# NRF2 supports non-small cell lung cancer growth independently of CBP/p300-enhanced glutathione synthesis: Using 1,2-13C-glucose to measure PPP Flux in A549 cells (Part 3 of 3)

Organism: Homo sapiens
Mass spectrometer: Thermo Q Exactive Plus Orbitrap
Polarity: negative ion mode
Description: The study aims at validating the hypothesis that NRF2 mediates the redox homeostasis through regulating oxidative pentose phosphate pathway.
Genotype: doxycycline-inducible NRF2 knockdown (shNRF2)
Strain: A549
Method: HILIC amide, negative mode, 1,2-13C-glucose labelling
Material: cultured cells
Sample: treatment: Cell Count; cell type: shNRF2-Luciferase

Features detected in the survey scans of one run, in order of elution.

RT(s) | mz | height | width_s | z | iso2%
252 | 731.013 | 1.8e6 | 2 | 1 | -
252 | 634.994 | 1.8e6 | 2 | 1 | -
252 | 716.997 | 5.4e5 | 1 | - | -
252 | 262.976 | 4.1e5 | 2 | - | -
252 | 141.069 | 5.2e6 | 3 | 1 | -
252 | 194.988 | 1.8e6 | 5 | - | -
252 | 305.005 | 1.1e6 | 2 | - | -
252 | 534.001 | 1.0e6 | 2 | - | -
252 | 344.979 | 8.6e5 | 5 | - | -
252 | 451.999 | 7.8e5 | 2 | - | -
252 | 369.996 | 6.3e5 | 2 | - | -
252 | 299.036 | 3.9e5 | 2 | - | -
252 | 175.999 | 4.9e6 | 2 | - | -
252 | 217.032 | 1.8e6 | 5 | - | -
252 | 668.019 | 9.2e5 | 2 | - | -
252 | 223.030 | 5.9e5 | 2 | - | -
252 | 277.995 | 5.2e5 | 6 | - | -
253 | 340.006 | 3.4e6 | 2 | - | -
253 | 141.009 | 3.2e6 | 5 | - | -
253 | 239.014 | 2.4e6 | 2 | - | -
253 | 504.012 | 1.8e6 | 2 | - | -
253 | 63.961 | 1.8e6 | 2 | - | -
253 | 258.003 | 1.5e6 | 2 | - | -
253 | 118.968 | 4.4e5 | 3 | - | -
253 | 198.074 | 3.5e5 | 2 | - | -
253 | 523.001 | 4.0e6 | 11 | 1 | -
253 | 422.009 | 2.7e6 | 2 | - | -
253 | 145.964 | 1.6e6 | 2 | - | -
253 | 141.005 | 1.2e6 | 2 | - | -
253 | 124.006 | 1.1e6 | 2 | - | -
253 | 387.269 | 7.8e5 | 3 | - | -
253 | 321.017 | 7.3e5 | 1 | - | -
253 | 223.126 | 6.9e5 | 4 | - | -
253 | 68.781 | 6.3e5 | 3 | - | -
253 | 526.987 | 6.0e5 | 2 | - | -
253 | 426.982 | 5.8e5 | 7 | - | -
253 | 64.969 | 5.4e5 | 2 | - | -
253 | 572.000 | 3.5e5 | 2 | - | -
253 | 605.004 | 2.6e6 | 9 | - | -
253 | 682.034 | 2.6e6 | 2 | 1 | -
253 | 586.016 | 1.7e6 | 2 | - | -
253 | 764.038 | 1.3e6 | 2 | - | -
253 | 206.010 | 8.0e5 | 1 | - | -
253 | 171.027 | 6.1e5 | 20 | - | -
253 | 109.985 | 6.0e5 | 9 | - | -
253 | 61.338 | 5.9e5 | 2 | - | -
253 | 163.051 | 5.3e5 | 2 | - | -
254 | 116.971 | 1.7e6 | 8 | - | -
254 | 305.193 | 8.9e5 | 3 | - | -
254 | 508.985 | 8.9e5 | 2 | - | -
254 | 386.993 | 7.9e5 | 2 | - | -
254 | 68.781 | 7.6e5 | 3 | - | -
254 | 469.353 | 5.1e5 | 4 | - | -
254 | 248.966 | 4.8e5 | 2 | - | -
254 | 308.031 | 4.8e5 | 2 | - | -
254 | 60.017 | 4.5e5 | 4 | - | -
254 | 538.020 | 4.2e6 | 18 | - | -
254 | 219.042 | 1.4e6 | 1 | - | -
254 | 304.852 | 1.2e6 | 5 | - | -
254 | 126.953 | 8.8e5 | 3 | - | -
254 | 61.338 | 7.7e5 | 4 | - | -
254 | 95.980 | 5.4e5 | 26 | - | -
254 | 550.612 | 3.8e5 | 1 | - | -
254 | 702.027 | 1.8e6 | 14 | - | -
254 | 375.015 | 1.5e6 | 17 | - | -
254 | 687.008 | 1.5e6 | 10 | - | -
254 | 129.004 | 1.3e6 | 7 | - | -
254 | 442.002 | 8.9e5 | 6 | - | -
254 | 222.913 | 7.6e5 | 6 | - | -
254 | 444.985 | 6.9e5 | 3 | - | -
254 | 79.449 | 4.4e5 | 3 | - | -
254 | 540.066 | 1.8e6 | 2 | - | -
254 | 386.782 | 1.0e6 | 6 | - | -
255 | 320.034 | 3.3e6 | 3 | - | -
255 | 90.046 | 2.5e6 | 2 | - | -
255 | 445.079 | 2.4e6 | 2 | - | -
255 | 363.076 | 1.7e6 | 2 | - | -
255 | 238.031 | 1.5e6 | 2 | - | -
255 | 280.979 | 7.0e5 | 9 | - | -
255 | 468.703 | 6.4e5 | 6 | - | -
255 | 826.068 | 6.0e5 | 2 | - | -
255 | 201.076 | 5.3e5 | 2 | - | -
255 | 746.071 | 5.1e5 | 2 | - | -
255 | 199.069 | 5.3e6 | 2 | - | -
255 | 402.037 | 4.2e6 | 2 | 1 | -
255 | 484.040 | 3.8e6 | 2 | 1 | -
255 | 376.060 | 3.2e6 | 4 | - | -
255 | 566.043 | 3.1e6 | 2 | 1 | -
255 | 744.066 | 2.9e6 | 3 | - | -
255 | 458.063 | 2.5e6 | 3 | - | -
255 | 648.047 | 2.0e6 | 2 | - | -
255 | 294.057 | 2.0e6 | 4 | - | -
255 | 198.038 | 1.5e6 | 4 | - | -
255 | 865.029 | 4.8e5 | 3 | - | -
255 | 527.082 | 1.7e6 | 2 | - | -
255 | 241.080 | 1.5e6 | 2 | - | -
255 | 281.073 | 7.8e5 | 2 | - | -
255 | 362.045 | 6.4e5 | 4 | - | -
255 | 158.034 | 6.3e5 | 2 | - | -
255 | 64.452 | 5.7e5 | 2 | - | -
255 | 444.047 | 5.2e5 | 2 | - | -
255 | 457.018 | 1.3e6 | 4 | - | -
255 | 730.050 | 1.0e6 | 2 | - | -
255 | 126.955 | 8.8e5 | 2 | - | -
255 | 70.450 | 4.1e5 | 4 | - | -
255 | 198.074 | 3.4e5 | 3 | - | -
256 | 89.042 | 1.7e6 | 3 | - | -
256 | 82.002 | 7.4e5 | 4 | - | -
256 | 241.092 | 1.3e6 | 2 | - | -
256 | 173.033 | 4.7e5 | 3 | - | -
256 | 550.623 | 3.6e5 | 2 | - | -
256 | 540.080 | 2.7e6 | 2 | - | -
256 | 622.082 | 1.7e6 | 2 | - | -
256 | 539.022 | 1.3e6 | 7 | - | -
256 | 704.082 | 1.1e6 | 2 | - | -
256 | 608.065 | 5.9e5 | 2 | - | -
256 | 128.034 | 3.5e5 | 3 | - | -
257 | 376.072 | 4.9e6 | 2 | 1 | -
257 | 458.076 | 4.2e6 | 2 | - | -
257 | 294.068 | 3.8e6 | 2 | - | -
257 | 130.061 | 2.6e6 | 2 | - | -
257 | 198.049 | 1.6e6 | 2 | - | -
257 | 79.450 | 1.2e6 | 5 | - | -
257 | 444.059 | 8.7e5 | 2 | - | -
257 | 786.084 | 7.7e5 | 2 | - | -
257 | 362.056 | 7.5e5 | 2 | - | -
257 | 508.985 | 4.0e5 | 2 | - | -
257 | 141.025 | 1.9e6 | 13 | - | -
257 | 783.027 | 1.8e6 | 17 | - | -
257 | 798.046 | 1.6e6 | 5 | - | -
257 | 717.044 | 1.4e6 | 15 | - | -
257 | 61.226 | 1.4e6 | 12 | - | -
257 | 141.005 | 1.4e6 | 2 | - | -
257 | 387.272 | 1.3e6 | 4 | - | -
257 | 469.357 | 7.6e5 | 5 | - | -
257 | 68.781 | 7.5e5 | 2 | - | -
257 | 362.982 | 6.7e5 | 22 | - | -
257 | 526.063 | 5.6e5 | 2 | - | -
257 | 77.893 | 4.1e5 | 12 | - | -
257 | 635.041 | 2.9e6 | 20 | 1 | -
257 | 305.195 | 1.3e6 | 5 | - | -
257 | 76.256 | 8.2e5 | 22 | - | -
257 | 470.050 | 4.8e5 | 6 | - | -
257 | 114.935 | 3.4e5 | 2 | - | -
257 | 141.027 | 1.2e6 | 8 | - | -
257 | 370.011 | 5.8e5 | 12 | - | -
258 | 307.027 | 4.9e6 | 28 | 1 | -
258 | 61.338 | 8.5e5 | 2 | - | -
258 | 95.980 | 6.1e5 | 7 | - | -
258 | 288.008 | 6.0e5 | 10 | - | -
258 | 70.450 | 5.5e5 | 3 | - | -
258 | 551.448 | 4.8e5 | 4 | - | -
258 | 137.759 | 4.2e5 | 4 | - | -
258 | 144.023 | 3.5e5 | 3 | - | -
258 | 621.025 | 9.6e5 | 10 | - | -
259 | 96.757 | 7.9e5 | 21 | - | -
259 | 101.023 | 6.0e5 | 3 | - | -
259 | 550.610 | 4.7e5 | 3 | - | -
259 | 142.074 | 4.2e5 | 2 | - | -
259 | 249.976 | 3.7e5 | 2 | - | -
259 | 166.995 | 1.7e6 | 2 | - | -
259 | 248.999 | 1.5e6 | 2 | - | -
259 | 79.450 | 1.3e6 | 5 | - | -
259 | 413.005 | 9.7e5 | 2 | - | -
259 | 145.013 | 8.7e5 | 2 | - | -
259 | 68.781 | 7.0e5 | 3 | - | -
259 | 468.985 | 5.3e5 | 5 | - | -
259 | 331.003 | 9.1e5 | 2 | - | -
259 | 577.012 | 7.6e5 | 2 | - | -
259 | 495.009 | 7.3e5 | 2 | - | -
259 | 659.015 | 4.7e5 | 2 | - | -
259 | 268.041 | 3.4e5 | 3 | - | -
259 | 386.993 | 7.9e5 | 4 | - | -
260 | 529.070 | 8.4e5 | 4 | - | -
260 | 386.780 | 1.2e6 | 5 | - | -
260 | 432.047 | 6.7e5 | 4 | - | -
260 | 223.005 | 4.0e5 | 3 | - | -
260 | 446.063 | 5.3e6 | 3 | 1 | -
260 | 364.060 | 4.9e6 | 3 | 1 | -
260 | 282.057 | 4.2e6 | 3 | - | -
260 | 195.050 | 1.3e6 | 7 | - | -
260 | 350.045 | 8.9e5 | 2 | - | -
260 | 126.953 | 7.7e5 | 5 | - | -
260 | 468.701 | 7.5e5 | 5 | - | -
260 | 222.912 | 7.0e5 | 6 | - | -
260 | 784.030 | 5.9e5 | 8 | - | -
260 | 596.055 | 5.6e5 | 2 | - | -
260 | 259.091 | 2.4e6 | 2 | - | -
260 | 610.070 | 2.1e6 | 3 | - | -
261 | 514.051 | 5.8e5 | 2 | - | -
261 | 118.968 | 4.5e5 | 18 | - | -
261 | 186.038 | 2.7e6 | 3 | - | -
261 | 528.066 | 2.6e6 | 4 | - | -
261 | 70.338 | 2.9e6 | 20 | - | -
261 | 469.057 | 9.6e5 | 12 | - | -
261 | 61.338 | 8.3e5 | 1 | - | -
261 | 70.337 | 7.4e5 | 20 | - | -
261 | 68.781 | 6.7e5 | 2 | - | -
261 | 141.020 | 5.1e6 | 4 | - | -
261 | 225.024 | 2.1e6 | 22 | - | -
